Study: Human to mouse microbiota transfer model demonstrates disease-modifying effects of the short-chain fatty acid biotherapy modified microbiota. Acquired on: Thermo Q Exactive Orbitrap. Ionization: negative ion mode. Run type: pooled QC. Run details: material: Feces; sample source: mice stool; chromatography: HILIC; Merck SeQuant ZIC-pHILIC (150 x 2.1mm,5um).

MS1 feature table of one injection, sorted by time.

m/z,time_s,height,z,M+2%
157.0869,291,2.0e6,-,-
327.1810,291,2.0e6,-,-
369.1919,291,1.9e6,-,-
356.1828,291,1.8e6,-,-
332.1187,291,1.8e6,-,-
334.1774,291,1.7e6,-,-
446.1566,291,1.6e6,-,-
319.2127,291,1.6e6,-,-
193.0703,291,1.6e6,-,-
404.1946,291,1.6e6,-,-
272.1361,291,1.5e6,-,-
417.2485,291,1.4e6,-,-
276.6387,291,1.3e6,-,-
214.6097,291,1.3e6,-,-
384.2113,291,1.2e6,-,-
351.2176,291,1.2e6,-,-
129.0921,291,1.2e6,-,-
426.2215,291,1.1e6,-,-
321.1460,291,1.0e6,-,-
154.0624,291,1.0e6,-,-
240.0881,291,1.0e6,-,-
335.1621,291,8.4e5,-,-
279.1231,291,8.1e5,-,-
327.1575,291,8.0e5,-,-
442.1949,291,7.8e5,-,-
114.0559,291,7.7e5,-,-
360.1087,291,7.1e5,-,-
554.2830,292,2.7e6,-,-
115.0764,292,2.3e6,-,-
393.2641,292,2.1e6,-,-
281.1397,292,1.9e6,-,-
349.2013,292,1.8e6,-,-
241.1452,292,1.5e6,-,-
395.1843,292,1.5e6,-,-
370.1968,292,1.4e6,-,-
387.1529,292,1.3e6,-,-
405.1610,292,1.2e6,-,-
349.0931,292,1.2e6,-,-
209.1183,292,1.2e6,-,-
443.2262,292,1.1e6,-,-
363.1546,292,1.1e6,-,-
305.1075,292,1.1e6,-,-
247.5986,292,1.1e6,-,-
211.0812,292,1.0e6,-,-
350.1718,292,9.8e5,-,-
348.1090,292,9.8e5,-,-
312.1578,292,9.0e5,-,-
408.2094,292,7.9e5,-,-
357.2143,293,2.3e6,-,-
232.1141,293,2.0e6,-,-
373.1861,293,1.8e6,-,-
503.2497,293,1.6e6,-,-
465.2349,293,1.6e6,-,-
289.1657,293,1.4e6,-,-
313.1658,293,1.4e6,-,-
284.1130,293,1.4e6,-,-
408.1491,293,1.3e6,-,-
390.2010,293,1.3e6,-,-
275.1868,293,1.2e6,-,-
246.1115,293,1.2e6,-,-
261.1708,293,1.1e6,-,-
337.0925,293,1.1e6,-,-
327.1024,293,1.1e6,-,-
285.1349,293,1.0e6,-,-
339.0721,293,7.5e5,-,-
329.0665,293,7.5e5,-,-
440.1817,293,7.1e5,-,-
393.1669,294,2.7e6,-,-
316.1870,294,2.0e6,-,-
298.1413,294,1.7e6,-,-
278.1035,294,1.6e6,-,-
287.1499,294,1.6e6,-,-
261.1345,294,1.6e6,-,-
200.0928,294,1.5e6,-,-
299.1498,294,1.4e6,-,-
202.0757,294,1.4e6,-,-
219.5880,294,1.3e6,-,-
367.1511,294,1.3e6,-,-
315.1574,294,1.3e6,-,-
297.1453,294,1.3e6,-,-
253.1199,294,1.2e6,-,-
375.2025,294,1.2e6,-,-
269.1396,294,1.1e6,-,-
268.0826,294,9.4e5,-,-
223.0613,294,8.9e5,-,-
406.1974,294,8.0e5,-,-
243.1602,294,6.3e5,-,-
381.2283,294,2.8e6,-,-
371.2190,294,2.4e6,-,-
353.1729,294,2.3e6,-,-
379.2493,294,1.9e6,-,-
318.1504,294,1.5e6,-,-
377.0880,294,1.4e6,-,-
395.0980,294,1.1e6,-,-
287.0563,294,1.0e6,-,-
391.1523,294,7.8e5,-,-
263.0584,294,7.6e5,-,-
351.1570,294,7.2e5,-,-
182.0824,294,6.8e5,-,-
271.1915,294,5.4e5,-,-
185.1058,295,1.2e6,-,-
237.1244,295,1.2e6,-,-
319.5765,295,1.1e6,-,-
421.1609,295,1.1e6,-,-
322.1297,295,8.4e5,-,-
281.1154,295,8.1e5,-,-
239.0932,295,5.7e5,-,-
240.1237,295,4.6e5,-,-
256.0651,296,2.7e6,-,-
325.0929,296,1.1e6,-,-
227.0926,296,9.0e5,-,-
243.0879,296,6.9e5,-,-
353.0878,296,5.9e5,-,-
226.1086,296,5.9e5,-,-
249.0967,296,4.7e5,-,-
349.0025,296,4.4e5,-,-
289.1115,297,2.3e6,-,-
257.1382,297,2.1e6,-,-
254.1025,297,2.1e6,-,-
224.0927,297,1.9e6,-,-
294.0980,297,1.4e6,-,-
257.0673,297,1.4e6,-,-
399.1934,297,1.1e6,-,-
456.3563,297,8.4e5,-,-
270.0976,297,8.1e5,-,-
281.0668,297,7.8e5,-,-
267.0873,297,7.4e5,-,-
320.1146,297,6.9e5,-,-
291.0540,297,6.5e5,-,-
280.0827,297,5.9e5,-,-
342.1679,297,5.8e5,-,-
221.0831,297,4.5e5,-,-
293.0670,298,2.1e6,-,-
308.1140,298,1.1e6,-,-
309.0979,298,7.1e5,-,-
332.1141,298,5.4e5,-,-
310.1418,298,5.3e5,-,-
397.1130,298,5.2e5,-,-
327.1361,298,4.6e5,-,-
299.0769,298,3.8e5,-,-
252.0877,299,8.5e5,-,-
259.1302,299,7.6e5,-,-
265.0720,299,6.1e5,-,-
285.1112,299,4.2e5,-,-
273.0632,299,3.5e5,-,-
112.9896,299,3.4e5,-,-
241.1195,300,9.6e5,-,-
290.1033,300,7.4e5,-,-
241.1079,300,5.1e5,-,-
429.1997,300,4.7e5,-,-
303.0900,301,2.2e6,-,-
365.1355,301,1.1e6,-,-
229.1194,301,6.4e5,-,-
619.4208,301,5.5e5,-,-
342.1155,301,4.3e5,-,-
228.2050,302,5.1e5,-,-
407.1489,302,4.8e5,-,-
199.1085,302,4.4e5,-,-
293.1510,303,2.0e6,-,-
304.1341,303,1.1e6,-,-
465.3034,303,7.4e5,-,-
234.0775,303,6.0e5,-,-
323.6264,303,5.3e5,-,-
274.1297,303,5.3e5,-,-
202.0758,303,4.9e5,-,-
139.0401,303,3.3e5,-,-
378.1188,304,1.1e6,-,-
367.1027,304,9.9e5,-,-
472.3509,304,9.2e5,-,-
609.1450,304,6.8e5,-,-
531.2976,304,6.6e5,-,-
184.0979,304,5.7e5,-,-
457.3346,304,4.4e5,-,-
254.0666,304,4.2e5,-,-
433.3311,304,3.3e5,-,-
347.1357,304,2.3e6,1,-
215.1400,304,1.3e6,-,-
449.1086,304,5.3e5,-,-
337.1402,304,4.5e5,-,-
271.1313,304,4.1e5,-,-
365.0869,304,4.0e5,-,-
361.1616,304,3.9e5,-,-
242.0670,304,3.1e5,-,-
584.3560,304,2.8e5,-,-
311.0775,305,1.0e6,-,-
269.1027,305,7.4e5,-,-
297.0971,305,6.0e5,-,-
581.2784,305,5.0e5,-,-
331.1514,305,4.9e5,-,-
304.6147,305,4.6e5,-,-
197.1185,305,3.6e5,-,-
404.1946,305,2.8e5,-,-
238.0721,306,1.2e6,-,-
304.0690,306,9.9e5,-,-
192.0667,306,6.0e5,-,-
322.0934,306,6.0e5,-,-
272.1613,306,5.8e5,-,-
180.0666,306,5.1e5,-,-
307.0711,306,4.9e5,-,-
368.1340,306,4.6e5,-,-
196.0940,306,4.5e5,-,-
197.0821,306,3.7e5,-,-
158.0948,306,3.3e5,-,-
394.1136,306,3.1e5,-,-
325.1411,307,1.1e6,-,-
545.1287,307,4.9e5,-,-
372.2147,307,4.7e5,-,-
174.9860,307,4.2e5,-,-
207.0668,307,4.2e5,-,-
266.0669,307,4.0e5,-,-
263.0710,307,3.6e5,-,-
230.1393,307,3.6e5,-,-
189.0768,307,3.5e5,-,-
322.1149,307,3.3e5,-,-
295.0823,308,2.0e6,-,-
405.0495,308,7.8e5,-,-
320.0782,308,4.9e5,-,-
202.5958,308,3.9e5,-,-
383.2074,308,3.9e5,-,-
394.1702,308,2.7e5,-,-
131.0713,309,2.1e6,-,-
315.1448,309,6.9e5,-,-
380.1819,309,4.8e5,-,-
315.0990,309,4.3e5,-,-
244.0826,310,1.3e6,-,-
554.1403,310,6.1e5,-,-
292.0830,310,4.4e5,-,-
169.0982,310,3.4e5,-,-
239.0929,310,3.2e5,-,-
208.0979,310,2.8e5,-,-
297.0409,311,7.7e5,-,-
300.1085,311,4.7e5,-,-
113.9889,311,4.1e5,-,-
324.1300,311,2.8e5,-,-
229.1445,312,2.6e6,-,-
459.3754,312,8.7e5,-,-
480.3096,312,4.5e5,-,-
159.1026,312,3.8e5,-,-
322.1426,312,3.4e5,-,-
112.9897,312,3.2e5,-,-
363.0721,312,2.9e5,-,-
287.0927,312,2.9e5,-,-
318.0662,312,2.9e5,-,-
258.1430,312,2.8e5,-,-
190.0544,313,1.5e6,-,-
247.1194,313,8.5e5,-,-
606.4084,313,4.8e5,-,-
277.1558,313,4.4e5,-,-
215.0927,313,4.3e5,-,-
392.1813,313,4.2e5,-,-
215.1034,313,4.0e5,-,-
247.0825,313,2.9e5,-,-
308.0766,314,4.3e5,-,-
247.1551,314,4.2e5,-,-
327.1563,314,3.7e5,-,-
143.0350,314,3.2e5,-,-
556.3250,314,7.2e5,-,-
181.0691,314,4.1e5,-,-
425.2503,314,3.2e5,-,-
475.3709,315,6.3e5,-,-
257.6488,315,4.4e5,-,-
397.1130,315,3.8e5,-,-
410.2286,315,3.0e5,-,-
440.2682,315,3.0e5,-,-
640.1594,316,4.1e5,-,-
406.2677,316,3.9e5,-,-
478.2929,316,3.7e5,-,-
500.3093,316,3.7e5,-,-
457.3354,316,3.4e5,-,-
283.1315,317,5.5e5,-,-
222.0771,317,5.4e5,-,-
415.1870,317,4.2e5,-,-
183.1026,317,3.6e5,-,-
235.1086,318,4.7e5,-,-
291.6454,318,4.5e5,-,-
279.0996,318,4.3e5,-,-
245.1145,318,3.9e5,-,-
245.0484,318,3.3e5,-,-
153.0557,318,2.9e5,-,-
315.0716,318,2.7e5,-,-
313.1085,319,1.7e6,-,-
114.0685,319,1.0e6,-,-
123.9020,319,8.4e5,-,-
302.1721,319,7.1e5,-,-
103.0400,319,6.5e5,-,-
228.0879,319,6.4e5,-,-
347.0772,319,5.5e5,-,-
333.1477,319,4.2e5,-,-
364.1042,319,4.1e5,-,-
279.0516,319,4.0e5,-,-
143.0713,319,3.5e5,-,-
271.1182,319,3.4e5,-,-
394.1137,319,3.3e5,-,-
490.3615,320,1.5e6,-,-
210.0771,320,9.0e5,-,-
380.1810,320,4.3e5,-,-
299.0756,320,4.0e5,-,-
226.1084,320,3.9e5,-,-
580.3245,320,3.1e5,-,-
234.1099,321,4.5e5,-,-
223.1088,321,3.8e5,-,-
183.0300,321,2.7e5,-,-
112.9815,321,2.7e5,-,-
517.3529,322,5.1e5,-,-
363.1449,322,4.0e5,-,-
143.0350,322,3.5e5,-,-
320.0774,322,3.0e5,-,-
393.2881,322,2.6e5,-,-
436.2829,323,4.9e5,-,-
230.1483,323,3.5e5,-,-
259.1186,323,3.1e5,-,-
597.1451,325,5.1e5,-,-
181.0506,325,4.7e5,-,-
341.1964,325,3.0e5,-,-
353.0491,325,2.8e5,-,-
377.2911,325,2.8e5,-,-
183.0491,325,2.7e5,-,-
242.0904,325,5.5e5,-,-
187.0976,326,3.1e5,-,-
218.0469,326,3.0e5,-,-
125.8998,327,5.5e5,-,-
515.1225,327,3.2e5,-,-
380.0988,327,3.2e5,-,-
245.1143,327,2.7e5,-,-
516.2855,328,6.1e5,-,-
298.0697,328,4.8e5,-,-
491.3665,328,4.4e5,-,-
170.0824,328,3.3e5,-,-
281.0458,328,3.2e5,-,-
333.1910,328,2.9e5,-,-
314.0676,329,2.9e5,-,-
385.2230,330,2.7e5,-,-
189.0768,331,5.9e5,-,-
129.0921,331,2.9e5,-,-
280.1189,332,3.6e5,-,-
315.0989,333,6.1e5,-,-
211.0976,333,4.5e5,-,-
96.9697,333,3.5e5,-,-
237.1132,333,3.2e5,-,-
407.2077,333,3.1e5,-,-
323.1413,333,2.9e5,-,-
267.1235,334,5.2e5,-,-
284.6473,334,3.7e5,-,-
314.1096,334,3.5e5,-,-
249.0423,334,3.1e5,-,-
314.2084,334,3.0e5,-,-
279.1229,334,3.0e5,-,-
272.0929,335,8.8e5,-,-
215.1291,335,4.4e5,-,-
241.1445,335,2.8e5,-,-
253.0706,335,2.2e6,-,-
252.0601,335,9.9e5,-,-
299.0563,335,6.5e5,-,-
312.1083,335,3.9e5,-,-
380.0996,335,3.2e5,-,-
316.1025,335,3.0e5,-,-
195.0298,336,8.2e5,-,-
361.1403,336,3.8e5,-,-
265.0364,336,3.0e5,-,-
301.0732,336,2.7e5,-,-
216.0335,337,5.0e5,-,-
138.0560,337,4.9e5,-,-
263.1404,337,4.9e5,-,-
397.1128,337,3.0e5,-,-
338.0702,337,2.8e5,-,-
113.9888,338,7.0e5,-,-
261.1273,338,6.6e5,-,-
175.0975,338,3.6e5,-,-
410.2891,338,3.2e5,-,-
235.1180,339,6.2e5,-,-
231.0876,339,2.8e5,-,-
303.0896,340,1.6e6,-,-
209.0819,340,1.1e6,-,-
257.1488,340,8.4e5,-,-
399.1922,340,8.2e5,-,-
174.9859,340,6.8e5,-,-
163.0400,340,5.0e5,-,-
465.3233,340,4.9e5,-,-
273.0981,340,3.5e5,-,-
449.1084,340,3.0e5,-,-
278.0670,340,3.0e5,-,-
371.0972,340,2.7e5,-,-
299.1279,341,5.2e5,-,-
485.2212,341,4.6e5,-,-
363.0718,341,3.4e5,-,-
129.0557,342,2.8e6,-,-
250.1574,342,2.4e6,2,-
203.1288,342,1.3e6,-,-
115.0763,342,1.1e6,-,-
330.2033,342,6.7e5,-,-
324.1572,342,5.3e5,-,-
319.1315,342,4.6e5,-,-
242.1067,343,1.7e6,2,-
289.1108,343,1.4e6,-,-
305.1254,343,1.4e6,2,-
637.3088,343,1.3e6,1,-
273.1706,343,1.2e6,-,-
196.0939,343,8.4e5,-,-
301.0565,343,7.3e5,-,-
300.1928,343,7.2e5,-,-
